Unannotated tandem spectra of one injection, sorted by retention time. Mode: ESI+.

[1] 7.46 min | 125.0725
mz,intensity
84.9628,46
102.9683,18
108.0401,12
113.0066,25
119.9938,21
125.0733,100

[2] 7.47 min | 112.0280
mz,intensity
84.0154,15
88.0034,15
97.0308,22
98.0059,33
99.0198,27
103.0214,19
112.0286,100

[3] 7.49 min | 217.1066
mz,intensity
90.9750,6
116.9940,7
117.9466,11
130.9913,7
133.9266,10
136.8862,6
168.0210,10
174.9581,6
176.1076,5
177.0072,19
190.0424,7
193.0041,5
194.9822,7
195.0233,13
201.9363,14
207.0509,6
217.1046,100

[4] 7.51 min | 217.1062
mz,intensity
113.9671,5
133.9326,6
161.0263,8
177.0073,10
177.0234,6
184.0275,6
185.1186,12
186.0892,7
195.0191,6
197.0936,5
198.1322,8
203.0010,4
217.1065,100

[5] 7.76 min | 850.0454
mz,intensity
95.0889,4
238.2484,5
247.9945,5
257.9423,5
313.2737,9
358.9718,5
364.7732,4
379.9615,6
414.7222,4
441.2482,5
441.9965,4
451.9435,4
471.9583,12
481.0227,4
515.5029,4
523.9498,6
523.9807,7
540.1790,6
563.8816,4
563.9648,13
629.8401,5
636.9551,5
675.2518,5
675.9817,24
685.9447,5
718.1965,5
800.3920,4
804.9282,5
807.9329,7
807.9958,100
808.6162,7
809.0151,16
810.0087,6
813.9697,5
843.6323,5
850.0386,41

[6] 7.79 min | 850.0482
mz,intensity
173.9924,10
192.1112,8
201.1226,4
229.1069,4
253.1539,4
284.9994,4
303.1201,5
313.2725,4
359.9516,5
457.1344,4
470.2395,4
491.3726,5
494.1708,4
523.9612,4
543.9619,7
561.7023,5
563.9629,5
569.0817,4
613.9385,4
625.8755,4
655.9797,5
662.1252,4
675.9702,7
682.2429,4
731.3503,4
743.0845,4
750.9142,5
752.8868,4
753.7036,5
756.2927,4
757.3849,4
807.9308,10
808.0004,100
809.0038,15
835.6415,6
850.0394,34

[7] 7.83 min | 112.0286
mz,intensity
79.0162,18
84.0085,5
88.0049,9
88.0162,14
88.9989,13
93.0192,16
98.0174,20
99.0030,12
100.0107,11
100.9924,15
107.0236,9
109.0188,21
109.0361,15
110.0125,9
112.0311,100

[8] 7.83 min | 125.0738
mz,intensity
84.9630,89
102.9700,82
109.0461,86
115.9971,79
120.9511,100

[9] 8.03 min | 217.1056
mz,intensity
95.0806,11
121.0320,13
130.9991,7
149.0145,9
151.9494,8
156.1047,7
157.1048,7
165.0065,12
184.9527,4
190.1325,12
193.0458,9
217.1059,100

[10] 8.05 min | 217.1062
mz,intensity
81.0721,10
107.0918,4
116.9979,6
131.0077,6
133.9287,11
149.0141,17
174.9893,5
195.0213,4
198.1266,12
212.9983,8
213.0417,6
217.1056,100

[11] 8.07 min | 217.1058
mz,intensity
81.0689,10
129.0045,8
133.9240,7
149.0143,18
151.9785,5
158.0133,5
158.1580,7
177.0044,7
192.9581,7
207.1377,9
217.1059,100

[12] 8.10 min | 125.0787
mz,intensity
80.0492,66
84.0411,78
92.0246,100
102.9731,44
122.0499,78

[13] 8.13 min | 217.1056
mz,intensity
92.8983,9
127.0763,8
133.9234,13
167.0255,10
169.9498,11
177.0086,8
193.0435,8
195.0155,14
199.1394,8
217.1068,100

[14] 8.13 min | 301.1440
mz,intensity
112.9935,8
119.0833,9
130.9997,7
144.9794,9
145.1001,9
151.1461,9
185.0666,11
217.0772,4
235.0695,7
235.9743,10
238.0181,9
245.0696,9
247.0862,8
259.0894,7
268.7811,8
269.1090,9
274.8967,10
280.0089,7
299.1780,8
301.1465,100

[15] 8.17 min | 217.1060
mz,intensity
80.9347,4
83.0836,2
111.1142,4
112.0569,4
131.0019,3
131.9311,5
135.9284,6
141.0029,6
149.0156,12
149.9856,2
152.9881,4
167.0263,4
175.1254,4
177.0090,16
193.1279,6
194.0717,5
195.0216,4
199.1183,6
213.0040,7
213.0497,5
217.1046,100

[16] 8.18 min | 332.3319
mz,intensity
91.0552,7
94.0752,6
121.0673,9
145.0162,9
169.0886,7
177.0177,8
178.9671,6
209.1911,7
219.1359,12
220.2104,9
220.9753,6
221.0584,9
231.9846,7
239.2350,6
240.2691,10
241.2669,7
279.2401,12
286.9426,5
302.9687,5
305.1437,10
308.9171,5
312.2878,7
313.2701,6
332.3362,100

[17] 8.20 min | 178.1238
mz,intensity
119.0512,11
132.0574,5
137.0123,7
149.0129,19
150.0202,6
160.0887,5
163.9870,6
166.0229,8
167.0209,14
178.1251,100

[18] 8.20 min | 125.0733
mz,intensity
78.0314,89
83.0205,50
84.9576,58
98.0205,92
102.9718,100
107.0600,50
108.0430,61

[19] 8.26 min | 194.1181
mz,intensity
116.9633,8
118.0954,8
131.0603,7
135.0196,7
135.0435,25
166.9886,7
170.9375,8
175.0276,8
180.1344,9
185.0883,12
186.9905,5
191.1108,9
194.1210,100

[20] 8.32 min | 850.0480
mz,intensity
81.0655,6
182.9718,5
229.0217,8
231.0082,5
245.9359,4
278.1310,5
291.2254,4
324.2094,6
330.1384,5
332.0327,7
339.0281,4
370.1380,4
374.2114,6
391.9371,6
506.5002,5
533.0704,4
539.3255,5
543.9695,5
563.9753,10
570.0081,5
618.2015,8
618.9525,9
657.8938,8
666.8117,5
675.9777,11
677.0003,8
770.9293,5
791.4037,5
802.9190,5
807.9167,15
807.9968,100
808.9901,18
810.0387,7
842.9330,4
846.4328,4
850.0515,42

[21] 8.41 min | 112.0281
mz,intensity
84.0155,40
88.0027,18
93.0208,34
97.0100,80
97.0274,25
98.0065,100
106.0149,36
107.0159,28
109.0066,27

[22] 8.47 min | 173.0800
mz,intensity
130.9313,5
131.9785,5
144.1069,5
149.9419,20
155.9730,7
173.0782,100

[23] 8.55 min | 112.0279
mz,intensity
79.0166,51
87.9881,100
88.0038,46
88.9463,42
91.8817,43
93.0227,52
97.0099,57
98.0089,42
100.0071,51
106.0159,33
107.0017,28
109.0203,38
110.0180,36
112.0276,83

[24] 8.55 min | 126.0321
mz,intensity
83.0607,11
84.9586,100
115.0272,19
116.0360,15
116.9739,34
124.0376,10

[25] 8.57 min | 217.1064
mz,intensity
83.0456,10
90.9760,10
131.0015,13
151.9373,10
167.0189,10
175.9977,10
176.9708,8
181.0275,11
194.9739,13
195.0267,15
217.1062,100

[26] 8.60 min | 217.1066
mz,intensity
133.9327,5
140.0035,6
159.0130,9
177.0084,16
195.0211,13
212.9923,5
215.1333,5
217.1086,100

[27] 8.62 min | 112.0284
mz,intensity
78.9991,29
88.0080,32
88.9489,12
92.0028,20
97.0083,43
97.0285,15
98.0158,18
99.0191,24
107.0132,22
109.0198,18
110.0148,10
112.0270,100

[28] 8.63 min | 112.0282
mz,intensity
84.0144,32
88.0051,67
88.0212,39
90.0001,41
93.0201,100
97.0089,79
98.0082,67
99.0207,45
100.0146,60
106.0137,53
112.0268,89

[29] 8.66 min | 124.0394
mz,intensity
93.9842,5
124.0401,100

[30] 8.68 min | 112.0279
mz,intensity
75.0357,10
84.0138,13
88.0018,27
88.0275,5
88.9984,9
90.0175,23
91.0376,11
93.0216,16
97.0098,20
97.0292,9
98.0189,10
98.9876,11
106.0137,11
106.0331,8
112.0290,100

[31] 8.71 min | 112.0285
mz,intensity
88.0052,14
88.0224,16
89.0036,16
90.9484,9
91.0264,17
93.0119,17
97.0104,17
97.0260,15
99.0018,11
99.0234,17
100.0119,13
101.0091,17
101.9500,9
106.0156,52
110.0184,23
112.0282,100

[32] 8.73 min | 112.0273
mz,intensity
87.9999,19
88.9988,16
89.0128,18
90.0133,18
92.9937,15
93.0181,45
97.0102,66
97.0294,21
98.0198,13
99.0186,36
100.0146,19
100.1326,11
109.0367,11
110.0277,14
110.0584,7
112.0300,100

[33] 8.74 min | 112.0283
mz,intensity
79.0173,26
79.9881,19
88.0039,64
89.0044,71
93.0199,26
97.0094,100
97.0277,44
97.9989,27
99.0236,22
99.9999,23
100.0135,34
105.0327,24
105.9858,17
106.0169,18
109.0294,46
110.0164,22
110.1416,9
112.0281,77

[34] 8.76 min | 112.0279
mz,intensity
75.0419,24
78.9983,30
84.0121,26
88.0040,100
89.0026,28
93.0441,31
97.0062,31
98.0064,51
100.0012,20
106.0158,89
106.0568,12
107.0242,24
112.0294,64

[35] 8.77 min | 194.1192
mz,intensity
127.0364,5
131.9690,6
133.0859,11
135.0446,30
153.0753,9
154.9672,8
164.9807,5
165.0301,7
167.0233,9
172.0227,15
172.9632,8
177.0126,7
191.0453,9
194.1205,100

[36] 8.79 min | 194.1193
mz,intensity
109.9892,6
118.9996,6
120.0828,8
131.0017,12
133.0761,7
135.0449,24
149.0084,8
164.9833,12
167.0216,9
194.1215,100

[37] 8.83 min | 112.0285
mz,intensity
78.9967,10
79.9942,16
87.0034,8
88.0040,28
89.0038,29
92.0048,6
93.0006,6
93.0207,24
97.0094,79
98.0072,43
98.0370,6
99.0218,12
100.0111,31
101.0132,12
106.0149,16
106.0326,8
107.0132,4
109.0191,42
110.0162,33
112.0283,100

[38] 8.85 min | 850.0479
mz,intensity
137.1316,4
169.0950,4
177.9889,3
184.0736,4
187.9524,4
195.0029,4
196.1306,4
200.1455,3
223.8641,4
245.9419,8
257.9426,4
299.9228,3
310.2753,4
359.0759,4
389.0025,5
397.2078,4
414.2567,4
431.9523,5
450.9106,5
473.8265,4
523.0789,4
540.9849,3
544.9753,4
548.7917,4
635.9798,5
655.1902,4
664.6456,5
675.9805,15
697.5469,4
748.0083,5
759.3447,6
806.4617,4
807.9964,100
809.0024,13
834.0423,5
850.0543,32

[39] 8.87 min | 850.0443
mz,intensity
134.0187,6
135.0036,5
178.9722,7
227.0044,6
263.9805,6
299.9270,6
319.9268,5
328.9666,5
335.0221,6
340.9232,6
359.9406,6
369.9598,6
380.2426,6
381.0645,5
381.2799,6
382.9344,6
413.2548,7
415.8345,5
434.2303,6
436.9406,5
437.2466,7
452.9350,6
469.9624,7
471.9400,6
482.9276,6
516.7909,6
524.9581,6
529.0563,7
563.9589,9
675.8657,7
675.9837,16
807.0485,6
808.0018,100
808.9985,30
810.0152,6
845.4743,7

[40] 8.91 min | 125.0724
mz,intensity
84.9569,100

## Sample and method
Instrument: maXis
Study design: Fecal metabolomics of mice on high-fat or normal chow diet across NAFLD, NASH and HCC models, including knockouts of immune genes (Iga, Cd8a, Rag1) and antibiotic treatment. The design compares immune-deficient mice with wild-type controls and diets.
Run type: blank
Method: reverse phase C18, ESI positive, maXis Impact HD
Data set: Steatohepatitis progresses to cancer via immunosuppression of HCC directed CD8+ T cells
